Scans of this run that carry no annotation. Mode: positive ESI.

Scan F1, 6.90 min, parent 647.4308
mz <- c(211.0524, 363.1730, 423.1941, 475.2997, 535.3220, 537.3355, 587.4341, 588.4291, 644.4523, 645.4504)
int <- c(30, 25, 35, 76, 74, 41, 100, 43, 35, 47)

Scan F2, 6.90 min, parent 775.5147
mz <- c(533.2708, 551.2818, 645.4078, 663.4137, 664.4161, 701.4594)
int <- c(64, 69, 21, 100, 51, 17)

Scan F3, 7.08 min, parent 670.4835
mz <- c(316.1053, 334.1127, 335.1149, 428.2250, 446.2411, 447.2401, 448.2381, 558.3665, 559.3690, 560.3787)
int <- c(5, 23, 5, 11, 58, 17, 4, 100, 25, 9)

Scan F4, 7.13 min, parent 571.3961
mz <- c(181.0325, 351.1648, 463.2883, 464.2899, 569.3062)
int <- c(17, 12, 100, 10, 15)

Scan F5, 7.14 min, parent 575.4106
mz <- c(351.1687, 463.2997, 464.3032, 465.3060, 572.4206)
int <- c(13, 100, 33, 5, 5)

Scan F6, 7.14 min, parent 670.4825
mz <- c(446.2465, 558.3764, 559.3788)
int <- c(78, 100, 19)

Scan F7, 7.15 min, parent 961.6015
mz <- c(285.1015, 303.1176, 331.1103, 349.1241, 406.1777, 898.6526, 901.6122, 957.6663, 958.6732, 959.6766)
int <- c(19, 29, 20, 43, 13, 16, 18, 14, 100, 92)

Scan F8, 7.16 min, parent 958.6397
mz <- c(303.1151, 321.1236, 331.1099, 349.1214, 367.1306, 406.1851, 898.6456, 899.6445, 901.6064, 956.6580)
int <- c(40, 28, 61, 100, 35, 34, 45, 32, 28, 70)

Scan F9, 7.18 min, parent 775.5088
mz <- c(477.2012, 551.2834, 552.2834, 607.3681, 663.4131, 664.4150, 665.4248, 717.5446, 719.4741, 772.5812)
int <- c(13, 55, 15, 17, 100, 47, 33, 12, 19, 12)

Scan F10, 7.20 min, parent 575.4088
mz <- c(351.1758, 463.3041, 464.3143, 571.4244, 572.4305, 573.4516)
int <- c(36, 100, 39, 16, 38, 22)

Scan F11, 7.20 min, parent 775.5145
mz <- c(267.0853, 285.0941, 335.2120, 551.2881, 589.3466, 663.4246, 664.4193, 665.4404, 717.5370, 773.5715)
int <- c(19, 13, 21, 24, 12, 100, 24, 19, 15, 14)

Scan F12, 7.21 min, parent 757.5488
mz <- c(376.2435, 403.2574, 431.2559, 432.2463, 433.2531, 515.3870, 516.3885, 533.3291, 645.4597, 646.4631)
int <- c(15, 16, 73, 53, 14, 100, 42, 19, 73, 28)

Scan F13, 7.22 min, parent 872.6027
mz <- c(305.0990, 323.1125, 362.1583, 700.4868, 703.4536, 760.5175, 812.6208, 813.6325, 815.5878, 870.6272)
int <- c(44, 55, 37, 39, 35, 35, 70, 30, 41, 100)

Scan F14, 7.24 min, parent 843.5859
mz <- c(305.1486, 518.2781, 601.4328, 649.4798, 731.4943, 732.5020, 761.6274, 783.6006, 784.6093, 840.5824)
int <- c(100, 36, 61, 39, 55, 53, 43, 96, 47, 41)

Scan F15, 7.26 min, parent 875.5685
mz <- c(259.0882, 277.1000, 305.0964, 323.1068, 703.4491, 812.6168, 815.5789, 816.5822, 872.6385, 873.6456)
int <- c(30, 21, 34, 46, 17, 15, 35, 13, 100, 72)

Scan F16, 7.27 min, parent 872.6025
mz <- c(259.0889, 277.0997, 287.0861, 305.0962, 323.1069, 362.1568, 700.4825, 812.6125, 815.5769, 870.6255)
int <- c(35, 42, 34, 65, 100, 33, 34, 36, 55, 63)

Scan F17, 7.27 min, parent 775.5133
mz <- c(221.0703, 249.0667, 267.0815, 335.2092, 551.2857, 589.3427, 605.4094, 663.4141, 664.4285, 717.5443)
int <- c(20, 32, 36, 21, 29, 20, 19, 100, 23, 18)

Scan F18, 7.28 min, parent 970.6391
mz <- c(326.1709, 336.1575, 354.1693, 372.1793, 400.1743, 418.1827, 798.5222, 910.6569, 911.6645, 912.6639)
int <- c(31, 29, 41, 36, 49, 100, 39, 65, 53, 26)

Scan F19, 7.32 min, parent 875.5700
mz <- c(259.0876, 277.0982, 287.0827, 305.0944, 323.1049, 362.1542, 812.6119, 815.5768, 872.6320, 873.6394)
int <- c(21, 29, 20, 52, 63, 18, 18, 27, 100, 87)

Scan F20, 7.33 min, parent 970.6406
mz <- c(326.1619, 354.1663, 372.1732, 400.1728, 418.1828, 798.5230, 799.5290, 910.6474, 911.6552, 967.6523)
int <- c(23, 51, 43, 38, 48, 45, 20, 100, 48, 21)

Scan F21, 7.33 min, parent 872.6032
mz <- c(259.0875, 277.1011, 305.0956, 323.1054, 362.1524, 700.4810, 812.6119, 813.6044, 815.5742, 870.6169)
int <- c(34, 29, 65, 91, 32, 29, 47, 49, 38, 100)

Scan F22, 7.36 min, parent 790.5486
mz <- c(279.0780, 505.2756, 565.2968, 617.4041, 677.4279, 678.4406, 729.5361, 786.5934, 787.5956, 788.5980)
int <- c(57, 50, 43, 57, 100, 51, 56, 92, 93, 41)

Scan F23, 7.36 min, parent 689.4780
mz <- c(465.2455, 577.3702, 578.3771, 579.3835, 685.4369, 687.4738)
int <- c(41, 100, 29, 12, 12, 49)

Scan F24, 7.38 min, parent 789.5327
mz <- c(279.0749, 297.0869, 505.2688, 617.3973, 618.4012, 677.4217, 729.5265, 730.5333, 786.5840, 787.5889)
int <- c(74, 33, 48, 80, 31, 58, 76, 33, 100, 61)

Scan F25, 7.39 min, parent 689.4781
mz <- c(353.1154, 465.2398, 466.2445, 467.2528, 577.3649, 578.3677, 579.3787, 580.3800, 687.4879)
int <- c(24, 52, 17, 28, 84, 56, 100, 31, 47)

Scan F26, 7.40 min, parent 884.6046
mz <- c(302.1662, 328.1458, 374.1544, 392.1592, 600.3443, 712.4748, 713.4757, 772.4884, 824.6024, 825.6061)
int <- c(33, 40, 56, 33, 48, 85, 32, 40, 100, 88)

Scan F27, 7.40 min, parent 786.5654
mz <- c(279.0748, 297.0858, 505.2670, 565.2928, 617.3958, 618.3983, 674.4558, 677.4212, 729.5255, 784.5682)
int <- c(83, 44, 50, 26, 87, 18, 36, 63, 100, 33)

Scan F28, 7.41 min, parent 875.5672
mz <- c(259.0845, 277.0979, 287.0809, 305.0930, 323.1013, 815.5740, 816.5825, 871.6093, 872.6204, 873.6237)
int <- c(45, 40, 65, 91, 100, 29, 27, 29, 79, 45)

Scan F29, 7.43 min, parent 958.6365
mz <- c(311.2849, 790.5527, 954.6910, 956.6793, 956.9769)
int <- c(100, 53, 89, 69, 48)

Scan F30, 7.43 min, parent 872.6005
mz <- c(259.0854, 287.0770, 305.0954, 323.1034, 379.1655, 703.4417, 789.5526, 815.5698, 869.6372, 870.6025)
int <- c(37, 21, 55, 100, 20, 21, 28, 30, 25, 49)

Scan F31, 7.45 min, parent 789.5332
mz <- c(279.0731, 297.0831, 505.2628, 617.3940, 618.3968, 729.5205, 730.5241, 786.5774, 787.5825, 789.5450)
int <- c(12, 5, 6, 10, 5, 12, 5, 9, 6, 100)

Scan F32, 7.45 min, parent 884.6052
mz <- c(346.1483, 374.1458, 375.1491, 600.3383, 712.4675, 713.4683, 772.4904, 824.5953, 825.6006, 884.6166)
int <- c(3, 10, 4, 4, 9, 5, 4, 14, 7, 100)

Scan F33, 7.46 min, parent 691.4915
mz <- c(465.2356, 466.2420, 467.2459, 468.2609, 577.3616, 578.3641, 579.3783, 580.3793, 687.4547, 689.4866)
int <- c(13, 5, 14, 5, 18, 5, 20, 8, 5, 100)

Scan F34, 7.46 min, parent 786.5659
mz <- c(233.0650, 261.0631, 279.0731, 297.0840, 505.2664, 617.3939, 674.4523, 677.4152, 729.5222, 784.5620)
int <- c(28, 24, 100, 49, 35, 77, 25, 37, 100, 50)

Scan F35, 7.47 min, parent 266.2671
mz <- c(264.2551, 266.2705)
int <- c(43, 100)

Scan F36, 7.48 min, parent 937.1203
mz <- c(311.2842, 789.5447, 790.5547)
int <- c(32, 100, 50)

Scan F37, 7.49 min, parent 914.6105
mz <- c(311.2821, 745.4799, 912.6423, 914.6213)
int <- c(7, 5, 4, 100)

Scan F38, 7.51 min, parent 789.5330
mz <- c(233.0693, 261.0657, 279.0761, 297.0865, 505.2693, 617.3994, 677.4240, 729.5267, 730.5316, 786.5850)
int <- c(25, 40, 100, 60, 27, 40, 26, 44, 22, 19)

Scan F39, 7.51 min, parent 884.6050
mz <- c(302.1647, 330.1599, 374.1516, 600.3470, 712.4780, 772.4965, 773.5023, 824.6013, 825.6072, 826.6176)
int <- c(27, 29, 50, 43, 76, 37, 30, 100, 72, 29)

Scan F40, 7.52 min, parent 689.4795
mz <- c(353.1000, 465.2401, 466.2433, 467.2444, 577.3681, 578.3661, 579.3801, 686.4337, 687.4644)
int <- c(10, 58, 11, 13, 100, 26, 26, 13, 43)

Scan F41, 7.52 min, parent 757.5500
mz <- c(431.2430, 432.2301, 515.3766, 516.3680, 533.3079, 645.4448, 646.4351, 689.4989, 753.5686, 754.5737)
int <- c(74, 91, 88, 42, 47, 100, 43, 67, 42, 46)

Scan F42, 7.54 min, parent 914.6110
mz <- c(311.2874, 745.4857, 912.6475)
int <- c(100, 92, 72)

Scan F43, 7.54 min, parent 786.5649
mz <- c(233.0702, 251.0787, 261.0651, 279.0768, 297.0882, 505.2747, 617.4008, 677.4237, 729.5310, 784.5687)
int <- c(23, 15, 26, 100, 52, 25, 32, 14, 44, 16)

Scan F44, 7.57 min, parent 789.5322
mz <- c(233.0703, 251.0821, 279.0768, 280.0795, 297.0871, 617.4051, 729.5332, 785.5551, 786.0517, 786.5678)
int <- c(20, 22, 100, 17, 44, 24, 21, 15, 21, 15)

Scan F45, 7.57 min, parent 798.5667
mz <- c(462.1974, 556.3276, 574.3332, 575.3426, 686.4625, 687.4690, 688.4702, 794.5233, 795.5892, 796.5705)
int <- c(13, 10, 40, 18, 100, 47, 14, 11, 25, 9)

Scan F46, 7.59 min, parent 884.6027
mz <- c(328.1434, 374.1506, 600.3524, 712.4888, 772.5007, 824.6111, 825.6073, 880.6141, 881.6867, 882.7156)
int <- c(68, 65, 43, 47, 42, 85, 49, 100, 39, 47)

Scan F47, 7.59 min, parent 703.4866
mz <- c(349.1112, 367.1294, 461.2477, 479.2563, 480.2618, 591.3868, 592.3891, 593.3909, 701.4611)
int <- c(6, 11, 17, 59, 18, 100, 53, 8, 7)

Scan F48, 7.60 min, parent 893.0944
mz <- c(311.2788, 703.5198, 789.5575, 889.6178, 890.6298)
int <- c(55, 35, 50, 100, 49)

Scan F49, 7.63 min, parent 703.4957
mz <- c(367.1310, 461.2454, 479.2601, 480.2661, 481.2698, 591.3918, 592.3955, 593.3956)
int <- c(10, 8, 52, 9, 4, 100, 44, 7)

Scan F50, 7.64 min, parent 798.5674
mz <- c(462.2063, 556.3376, 574.3342, 575.3370, 630.4042, 686.4694, 687.4706, 688.4776, 795.5618)
int <- c(16, 7, 46, 22, 8, 100, 50, 12, 20)

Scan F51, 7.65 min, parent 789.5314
mz <- c(279.0754, 464.2558, 548.4019, 678.4688, 703.5225, 704.5262, 785.5652, 786.0660, 786.5764, 787.0616)
int <- c(13, 11, 13, 11, 13, 12, 35, 100, 47, 19)

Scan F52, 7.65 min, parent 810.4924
mz <- c(479.2581, 591.3934, 592.3931, 703.5240, 704.5248, 705.5291, 807.5521, 808.5515)
int <- c(6, 15, 8, 100, 49, 19, 8, 3)

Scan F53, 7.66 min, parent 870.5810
mz <- c(703.5220, 704.5189, 868.2506)
int <- c(100, 30, 22)

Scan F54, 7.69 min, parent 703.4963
mz <- c(367.1442, 461.2676, 462.2726, 479.2825, 480.2827, 591.4174, 592.4208, 593.4262, 647.4830)
int <- c(6, 8, 5, 48, 15, 100, 44, 8, 4)

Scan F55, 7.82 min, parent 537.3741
mz <- c(537.4193)
int <- c(100)

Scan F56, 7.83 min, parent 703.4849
mz <- c(286.1520, 304.1611, 322.1756, 350.1711, 434.3123, 435.3072, 462.3036, 479.2821, 591.4166, 592.4395)
int <- c(44, 71, 42, 46, 100, 22, 54, 58, 76, 47)

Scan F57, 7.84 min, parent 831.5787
mz <- c(589.3794, 607.3779, 608.3849, 685.4769, 701.5098, 719.5132, 720.5178, 827.6262, 828.1296, 828.6292)
int <- c(25, 70, 22, 26, 33, 100, 52, 74, 52, 28)

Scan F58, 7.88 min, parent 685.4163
mz <- c(685.4575)
int <- c(100)

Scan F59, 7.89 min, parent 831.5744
mz <- c(589.3476, 590.3604, 607.3614, 701.4821, 719.4946, 720.4965, 726.5495, 827.0988, 827.6038, 828.1017)
int <- c(64, 24, 43, 36, 100, 52, 35, 37, 85, 76)

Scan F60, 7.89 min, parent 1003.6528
mz <- c(303.1233, 313.1064, 331.1185, 377.1287, 378.1265, 943.6790, 944.6922, 945.6950, 1000.7508, 1001.7520)
int <- c(32, 49, 33, 100, 31, 58, 36, 34, 82, 99)

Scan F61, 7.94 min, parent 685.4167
mz <- c(685.4268)
int <- c(100)

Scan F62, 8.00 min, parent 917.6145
mz <- c(305.0972, 351.0961, 633.3506, 745.4792, 802.5368, 805.5055, 857.6098, 858.6116, 914.6624, 915.6682)
int <- c(21, 38, 23, 49, 32, 27, 54, 34, 100, 86)

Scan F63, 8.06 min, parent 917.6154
mz <- c(333.0957, 351.1073, 745.5076, 746.5187, 805.5284, 857.6362, 858.6426, 859.6487, 914.6922, 915.6953)
int <- c(51, 99, 80, 32, 34, 100, 63, 27, 75, 49)

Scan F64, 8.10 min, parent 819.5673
mz <- c(707.4912, 815.6163, 817.6048)
int <- c(50, 19, 100)

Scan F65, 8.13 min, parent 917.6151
mz <- c(287.0947, 305.1086, 311.1174, 333.1029, 351.1136, 745.5231, 857.6537, 858.6512, 914.7059, 915.7094)
int <- c(31, 43, 31, 60, 97, 58, 100, 55, 65, 41)

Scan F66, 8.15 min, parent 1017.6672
mz <- c(285.1134, 303.1242, 321.1304, 331.1259, 349.1346, 954.7501, 957.7108, 1013.7663, 1014.7715, 1015.7791)
int <- c(14, 20, 15, 15, 48, 15, 15, 55, 100, 78)

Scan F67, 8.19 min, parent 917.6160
mz <- c(293.1714, 305.1058, 311.1181, 333.1031, 351.1169, 745.5294, 857.6607, 858.6668, 914.7165, 915.7166)
int <- c(48, 68, 49, 86, 100, 56, 88, 48, 53, 67)

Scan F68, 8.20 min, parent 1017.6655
mz <- c(285.1110, 303.1258, 331.1208, 349.1360, 367.1514, 388.1822, 957.7260, 1013.7749, 1014.7817, 1015.7806)
int <- c(19, 27, 17, 69, 19, 19, 17, 38, 82, 100)

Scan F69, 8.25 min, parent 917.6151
mz <- c(287.0954, 305.1103, 311.1183, 333.1081, 351.1169, 745.5394, 857.6707, 858.6728, 914.7083, 915.1833)
int <- c(38, 100, 32, 73, 82, 52, 88, 34, 45, 32)

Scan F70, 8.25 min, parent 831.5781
mz <- c(311.3088, 589.3650, 607.3760, 608.3815, 719.5142, 720.5190, 721.5114, 829.6064)
int <- c(19, 14, 43, 20, 100, 25, 14, 13)

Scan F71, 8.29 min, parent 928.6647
mz <- c(380.1854, 644.4518, 756.5775, 814.5976, 816.6137, 868.7205, 869.7131, 924.7009, 925.7056, 926.7311)
int <- c(8, 7, 16, 24, 13, 15, 12, 8, 7, 100)

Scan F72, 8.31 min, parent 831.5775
mz <- c(589.3668, 607.3744, 608.3845, 609.3713, 645.4183, 719.5090, 720.5182, 721.5101, 776.5875, 827.6102)
int <- c(8, 35, 16, 7, 9, 100, 37, 12, 11, 8)

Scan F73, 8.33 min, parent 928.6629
mz <- c(316.1637, 323.1219, 362.1711, 756.5813, 759.5492, 814.6022, 815.6025, 868.7164, 871.6816, 926.7292)
int <- c(10, 17, 11, 14, 11, 21, 10, 16, 11, 100)

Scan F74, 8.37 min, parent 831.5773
mz <- c(267.0876, 495.2366, 533.2870, 589.3685, 607.3680, 608.3789, 645.4189, 719.5010, 720.5081, 721.5074)
int <- c(11, 8, 9, 10, 45, 16, 14, 100, 42, 11)

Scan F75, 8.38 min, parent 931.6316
mz <- c(305.1074, 323.1176, 362.1673, 759.5408, 868.7028, 871.6684, 872.6774, 927.7234, 928.7303, 929.7368)
int <- c(27, 36, 12, 15, 17, 22, 14, 17, 100, 66)

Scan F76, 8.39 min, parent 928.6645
mz <- c(259.0932, 305.1047, 323.1149, 756.5708, 814.5854, 868.7088, 869.7142, 871.6694, 925.7413, 926.7232)
int <- c(14, 39, 43, 21, 16, 19, 14, 16, 34, 100)

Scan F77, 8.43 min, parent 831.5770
mz <- c(267.0797, 533.2772, 589.3493, 607.3597, 608.3547, 645.4146, 663.4217, 719.4874, 720.4933, 721.4976)
int <- c(9, 14, 10, 62, 14, 13, 12, 100, 46, 23)

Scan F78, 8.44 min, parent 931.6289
mz <- c(259.0913, 287.0893, 305.1021, 323.1100, 757.5638, 868.6818, 871.6604, 927.7059, 928.7155, 929.7186)
int <- c(20, 25, 39, 59, 16, 19, 34, 17, 100, 87)

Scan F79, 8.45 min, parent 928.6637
mz <- c(259.0922, 287.0887, 305.0997, 323.1099, 699.4926, 759.5195, 868.6951, 871.6519, 925.7189, 926.7069)
int <- c(43, 27, 49, 100, 24, 52, 33, 63, 64, 78)

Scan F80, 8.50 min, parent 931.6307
mz <- c(277.0999, 287.0826, 305.0965, 323.1080, 324.1133, 759.5197, 871.6530, 872.6482, 928.7102, 929.7078)
int <- c(32, 30, 86, 64, 28, 28, 61, 27, 79, 100)

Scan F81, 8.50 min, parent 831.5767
mz <- c(267.0773, 335.2230, 533.2841, 607.3499, 719.4775, 720.4863, 721.4929)
int <- c(23, 19, 22, 36, 100, 52, 20)

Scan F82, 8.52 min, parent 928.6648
mz <- c(259.0920, 277.1022, 305.0973, 323.1074, 756.5505, 759.5173, 868.6876, 871.6478, 872.6378, 926.6948)
int <- c(46, 42, 73, 100, 34, 42, 38, 55, 31, 86)

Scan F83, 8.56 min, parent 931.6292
mz <- c(259.0923, 277.1058, 287.0887, 305.0987, 323.1097, 324.1144, 871.6544, 927.6918, 928.7150, 929.7168)
int <- c(27, 32, 28, 63, 100, 18, 33, 21, 83, 80)

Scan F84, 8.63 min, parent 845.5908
mz <- c(561.3663, 618.4397, 621.3925, 730.5531, 731.5676, 733.5287, 734.5366, 841.6858, 842.6934, 843.6971)
int <- c(16, 13, 25, 23, 12, 34, 28, 18, 100, 63)

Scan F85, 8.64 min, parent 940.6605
mz <- c(300.1607, 302.1784, 328.1650, 374.1722, 768.5803, 769.5777, 833.6531, 880.7110, 937.1880, 937.6722)
int <- c(55, 66, 66, 60, 100, 47, 73, 75, 52, 45)

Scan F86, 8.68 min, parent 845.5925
mz <- c(279.0856, 561.3547, 673.4927, 730.5525, 731.5590, 733.5189, 734.5208, 785.6254, 842.6848, 843.6908)
int <- c(15, 16, 19, 24, 16, 29, 23, 22, 100, 76)

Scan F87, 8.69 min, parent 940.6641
mz <- c(284.1689, 302.1784, 328.1550, 374.1680, 768.5671, 769.5663, 828.6028, 880.7066, 881.7007, 936.6865)
int <- c(41, 42, 57, 100, 73, 44, 40, 94, 52, 42)

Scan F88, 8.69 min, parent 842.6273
mz <- c(279.0854, 561.3596, 618.4288, 619.4244, 673.4913, 730.5512, 731.5564, 733.5161, 785.6274, 840.6602)
int <- c(53, 37, 34, 26, 79, 71, 46, 100, 80, 49)

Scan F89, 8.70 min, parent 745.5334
mz <- c(521.3210, 522.3292, 633.4559, 634.4620, 709.4023)
int <- c(74, 30, 100, 62, 17)

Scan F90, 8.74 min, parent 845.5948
mz <- c(279.0806, 561.3448, 673.4750, 674.4797, 733.5001, 734.5099, 785.6050, 786.6124, 842.6644, 843.6710)
int <- c(78, 55, 94, 34, 64, 38, 100, 41, 89, 58)

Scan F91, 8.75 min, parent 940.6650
mz <- c(346.1595, 374.1533, 768.5507, 769.5552, 828.5787, 880.6829, 881.6877, 936.6615, 937.1535, 937.6438)
int <- c(41, 87, 100, 51, 46, 96, 64, 43, 40, 46)

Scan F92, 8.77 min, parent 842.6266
mz <- c(279.0804, 297.0928, 561.3447, 621.3688, 673.4724, 674.4794, 730.5341, 733.4974, 785.6044, 840.6404)
int <- c(92, 54, 66, 21, 79, 23, 25, 74, 100, 33)

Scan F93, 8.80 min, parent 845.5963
mz <- c(279.0858, 297.0971, 561.3531, 673.4877, 674.4901, 733.5137, 785.6194, 786.6232, 842.6809, 843.6836)
int <- c(100, 35, 40, 65, 33, 48, 67, 31, 58, 46)

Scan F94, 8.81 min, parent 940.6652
mz <- c(374.1664, 392.1684, 656.4360, 768.5641, 769.5707, 828.6027, 880.7004, 881.7079, 936.6783, 937.1813)
int <- c(99, 32, 33, 73, 42, 55, 100, 59, 44, 42)

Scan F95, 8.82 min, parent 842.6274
mz <- c(279.0865, 297.0971, 561.3519, 673.4881, 730.5515, 731.5520, 733.5160, 785.6240, 786.6243, 840.6597)
int <- c(100, 56, 70, 73, 31, 22, 53, 94, 23, 35)

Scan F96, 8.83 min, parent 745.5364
mz <- c(409.1980, 521.3182, 523.3331, 633.4519, 635.4714, 636.4800, 743.5777)
int <- c(23, 36, 55, 65, 100, 36, 35)

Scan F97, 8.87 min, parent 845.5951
mz <- c(279.0837, 297.0946, 561.3503, 673.4789, 674.4830, 733.5056, 785.6113, 786.6121, 842.6714, 843.6763)
int <- c(100, 61, 53, 91, 32, 58, 94, 51, 61, 36)

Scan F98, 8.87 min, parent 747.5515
mz <- c(409.1825, 523.3315, 524.3401, 633.4476, 635.4623, 636.4638, 637.4583, 709.3963, 745.1636, 745.5671)
int <- c(15, 36, 28, 17, 100, 42, 12, 34, 19, 78)

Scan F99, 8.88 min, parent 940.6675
mz <- c(330.1645, 374.1589, 768.5627, 828.5784, 829.5775, 880.6910, 881.6883, 936.6602, 937.1663, 937.6651)
int <- c(31, 76, 66, 40, 46, 100, 78, 66, 51, 64)

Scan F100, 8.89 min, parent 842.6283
mz <- c(207.0958, 279.0815, 297.0916, 561.3521, 673.4799, 730.5355, 733.5028, 785.6105, 786.6145, 840.6481)
int <- c(16, 90, 44, 53, 100, 17, 38, 98, 22, 29)

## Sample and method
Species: Pseudomonas fluorescens
MS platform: micrOTOF-Q II
Material: bacterial culture extract
Method: micrOTOF-Q II
Title: 370 UK Pseudomonas
